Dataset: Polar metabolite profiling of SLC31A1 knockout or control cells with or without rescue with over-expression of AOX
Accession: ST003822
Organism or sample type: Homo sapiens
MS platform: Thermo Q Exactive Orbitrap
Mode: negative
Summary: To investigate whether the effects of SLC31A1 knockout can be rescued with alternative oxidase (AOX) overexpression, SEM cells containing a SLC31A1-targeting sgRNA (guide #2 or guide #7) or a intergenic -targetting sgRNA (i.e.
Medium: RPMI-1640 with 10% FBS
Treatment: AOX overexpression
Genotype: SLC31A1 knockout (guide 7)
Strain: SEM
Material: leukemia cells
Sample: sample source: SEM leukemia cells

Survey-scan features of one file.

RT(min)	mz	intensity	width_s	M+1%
1.57	327.164	7.4e4	7	-
1.57	381.012	1.5e6	12	-
1.57	307.989	1.1e6	9	-
1.57	180.013	7.7e5	10	-
1.57	391.025	4.1e5	11	-
1.57	212.003	3.5e5	28	-
1.57	456.966	2.9e5	5	-
1.57	151.981	2.5e5	15	-
1.57	336.022	2.4e5	11	-
1.57	185.969	2.4e5	28	-
1.57	122.991	2.2e5	15	-
1.57	765.533	2.2e5	15	-
1.57	423.230	2.1e5	7	-
1.57	105.751	2.1e5	10	-
1.57	94.753	2.1e5	12	-
1.57	179.017	1.9e5	12	-
1.57	799.257	1.8e5	9	-
1.57	892.578	1.5e5	15	-
1.57	241.217	1.5e5	7	-
1.57	383.008	1.4e5	9	-
1.57	896.608	1.4e5	19	-
1.57	225.010	9.6e4	7	-
1.57	106.996	8.2e4	12	-
1.57	182.028	8.0e4	12	-
1.59	364.988	1.5e6	10	16
1.59	349.009	1.5e6	10	16
1.59	347.035	1.3e6	9	18
1.59	408.981	9.2e5	9	14
1.59	351.979	7.6e5	9	-
1.59	423.057	5.5e5	12	-
1.59	420.034	4.6e5	10	19
1.59	379.058	4.6e5	8	-
1.59	378.957	4.5e5	27	-
1.59	422.950	4.2e5	10	-
1.59	227.202	3.5e5	12	-
1.59	336.328	3.2e5	9	25
1.59	244.009	2.2e5	10	-
1.59	337.013	2.2e5	7	-
1.59	248.080	1.9e5	9	-
1.59	423.075	1.8e5	8	-
1.59	341.061	1.0e5	9	-
1.59	363.979	1.0e5	6	-
1.59	378.928	1.0e5	3	-
1.59	698.562	9.1e4	17	-
1.59	225.996	8.0e4	10	-
1.60	798.255	3.6e5	12	-
1.60	844.578	3.3e5	24	-
1.60	426.998	2.4e5	7	-
1.60	305.019	2.4e5	10	-
1.60	894.593	2.4e5	18	-
1.60	299.260	2.3e5	9	-
1.60	274.003	2.0e5	6	-
1.60	154.997	1.9e5	15	-
1.60	768.558	1.4e5	46	-
1.60	213.186	9.5e4	12	-
1.60	164.018	7.9e4	7	-
1.60	392.029	7.8e4	9	-
1.60	448.139	7.6e4	7	-
1.62	846.594	1.1e6	31	-
1.62	138.020	6.5e5	30	-
1.62	869.582	2.5e5	13	-
1.62	794.555	2.0e5	21	-
1.62	205.160	1.9e5	43	-
1.62	872.608	1.6e5	33	-
1.62	743.546	1.5e5	46	-
1.62	828.580	1.2e5	19	-
1.62	210.041	1.1e5	36	-
1.62	806.561	1.1e5	16	70
1.62	112.988	9.4e4	10	-
1.64	309.171	7.3e5	12	21
1.64	375.250	5.1e5	8	15
1.64	294.180	2.9e5	9	-
1.65	818.561	6.6e5	18	55
1.65	870.593	4.8e5	27	62
1.65	868.578	4.4e5	18	-
1.65	842.563	4.0e5	15	44
1.65	793.548	4.0e5	25	-
1.65	193.091	3.0e5	19	-
1.65	239.060	2.1e5	12	-
1.65	845.582	1.5e5	16	-
1.65	528.273	1.3e5	7	-
1.65	318.999	1.2e5	8	-
1.65	233.155	1.2e5	10	-
1.65	895.596	1.0e5	16	-
1.65	699.501	9.9e4	16	-
1.65	834.590	7.5e4	10	-
1.67	426.988	1.3e5	7	-
1.67	792.545	1.0e6	18	-
1.67	821.580	9.5e5	25	27
1.67	847.598	5.6e5	33	-
1.67	860.616	1.7e5	19	-
1.67	866.562	1.4e5	13	-
1.67	269.140	1.2e5	12	-
1.67	854.599	1.2e5	22	-
1.67	258.008	1.2e5	27	-
1.67	801.582	8.5e4	12	-
1.67	100.986	8.3e4	18	-
1.67	746.516	7.8e4	16	-
1.70	764.570	2.5e5	21	-
1.70	185.155	1.3e5	39	-
1.72	778.568	1.2e5	21	-
1.72	861.619	8.4e4	22	-
1.72	761.552	8.3e4	13	-
1.72	795.563	8.1e4	15	-
1.74	480.310	7.8e4	10	-
1.75	763.567	6.1e5	21	-
1.75	856.614	9.5e4	40	-
1.77	379.047	2.2e5	21	-
1.77	584.359	1.4e5	13	-
1.77	498.289	1.4e5	9	33
1.77	849.613	2.7e5	54	-
1.77	135.030	2.2e5	13	-
1.77	289.102	2.2e5	25	-
1.77	149.010	8.1e4	6	-
1.80	333.092	5.4e5	29	-
1.80	422.766	1.2e5	7	-
1.80	765.575	8.7e4	19	-
1.82	378.974	1.3e5	13	-
1.82	378.812	1.2e5	7	-
1.82	251.483	1.1e5	14	-
1.82	193.052	8.8e4	24	-
1.82	556.327	8.7e4	10	-
1.84	332.975	9.9e4	18	-
1.85	456.973	3.0e5	18	-
1.85	350.985	1.7e5	21	-
1.85	850.616	1.1e5	34	-
1.86	349.978	2.0e5	19	-
1.86	639.902	9.3e4	15	-
1.87	192.049	7.7e5	28	-
1.87	848.609	6.0e5	64	-
1.87	425.005	4.0e5	16	-
1.87	393.022	1.6e5	31	22
1.87	806.596	1.4e5	37	-
1.87	334.095	1.4e5	18	-
1.87	352.982	1.4e5	22	-
1.87	158.127	1.3e5	45	-
1.87	716.528	1.2e5	30	-
1.87	154.003	1.2e5	9	-
1.87	776.563	1.1e5	24	-
1.87	873.611	1.0e5	22	-
1.87	94.114	9.9e4	10	-
1.87	874.623	9.9e4	25	-
1.87	154.996	9.0e4	9	-
1.87	239.140	8.7e4	4	-
1.87	416.948	7.5e4	31	-
1.87	779.575	7.4e4	6	-
1.89	458.971	1.3e5	23	-
1.89	336.018	1.2e5	16	-
1.89	503.973	1.2e5	15	-
1.89	506.979	1.5e5	23	-
1.89	745.562	1.4e5	54	-
1.89	423.035	1.2e5	6	-
1.89	153.992	1.1e5	7	-
1.89	226.009	8.1e4	24	-
1.89	551.959	8.0e4	21	-
1.91	426.989	1.2e5	7	-
1.92	354.963	1.1e5	15	-
1.92	226.181	8.0e4	38	-
1.94	744.558	2.7e5	61	-
1.99	165.041	5.2e5	42	-
1.99	790.551	9.1e4	27	-
2.02	157.124	1.2e6	45	-
2.02	138.020	6.4e5	6	-
2.02	279.045	3.3e5	21	-
2.02	172.958	8.6e4	18	-
2.04	302.061	1.0e6	19	16
2.04	171.139	5.9e5	48	-
2.04	378.023	2.9e5	19	-
2.04	209.009	1.8e5	27	-
2.04	212.012	1.5e5	19	-
2.04	770.060	1.3e5	19	54
2.04	393.982	1.3e5	14	-
2.04	323.035	1.2e5	19	-
2.04	284.050	1.1e5	14	-
2.04	130.931	8.6e4	37	-
2.04	123.015	7.8e4	24	-
2.04	144.111	7.6e4	21	-
2.04	834.590	7.5e4	16	-
2.07	272.063	3.5e5	18	-
2.07	197.996	1.5e5	13	-
2.07	334.033	8.5e4	14	-
2.07	221.082	7.6e4	11	-
2.07	133.041	7.6e4	12	-
2.09	243.180	1.0e5	24	-
2.09	254.052	1.4e5	14	-
2.09	295.898	1.2e5	14	-
2.09	182.038	9.7e4	18	-
2.11	268.073	2.5e5	14	-
2.12	242.176	8.1e5	27	-
2.12	143.108	8.0e5	45	-
2.12	457.054	2.9e5	12	25
2.12	151.010	1.4e5	18	-
2.12	272.050	1.2e5	16	-
2.12	448.307	1.2e5	16	32
2.12	183.103	9.3e4	19	-
2.14	129.092	7.1e5	29	-
2.14	228.161	1.1e5	12	-
2.14	163.077	9.3e4	45	-
2.14	273.066	7.9e4	10	-
2.17	148.988	2.1e5	6	-
